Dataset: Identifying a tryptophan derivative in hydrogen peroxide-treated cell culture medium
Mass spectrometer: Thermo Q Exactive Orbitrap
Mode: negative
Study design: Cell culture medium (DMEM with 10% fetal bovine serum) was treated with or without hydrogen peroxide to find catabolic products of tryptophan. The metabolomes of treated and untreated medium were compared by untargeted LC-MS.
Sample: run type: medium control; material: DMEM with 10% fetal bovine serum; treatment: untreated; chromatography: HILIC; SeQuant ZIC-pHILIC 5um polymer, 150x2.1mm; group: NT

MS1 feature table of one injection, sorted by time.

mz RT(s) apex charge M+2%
185.0573 65 6.9e4 - -
268.0953 65 6.7e4 - -
217.0726 65 6.5e4 - -
250.0845 65 6.4e4 - -
198.9537 65 5.9e4 - -
135.0746 65 5.4e4 - -
230.0680 65 5.2e4 - -
203.0762 65 5.2e4 - -
202.1092 65 5.1e4 - -
309.1219 65 5.0e4 - -
195.0881 65 5.0e4 - -
281.1157 65 4.8e4 - -
85.0396 65 4.7e4 - -
224.0686 65 4.3e4 - -
87.0189 65 4.3e4 - -
185.0655 65 4.3e4 - -
159.0497 65 4.1e4 - -
247.0947 65 3.8e4 - -
155.0816 65 3.8e4 - -
248.1152 65 3.7e4 - -
184.0702 65 3.6e4 - -
268.1316 65 3.5e4 - -
226.9482 65 3.4e4 - -
175.0729 65 3.4e4 - -
267.1113 65 3.3e4 - -
194.0676 65 3.1e4 - -
240.1082 65 2.9e4 - -
150.0412 65 2.8e4 - -
256.2363 65 2.6e4 - -
97.0509 65 2.6e4 - -
91.0389 66 1.2e5 - -
206.1042 66 4.6e4 - -
280.0953 66 4.5e4 - -
323.1379 66 4.4e4 - -
265.1208 66 4.3e4 - -
293.1271 66 4.2e4 - -
276.1003 66 4.0e4 - -
141.9228 66 3.9e4 - -
283.1314 66 2.8e4 - -
230.1044 68 2.0e5 - -
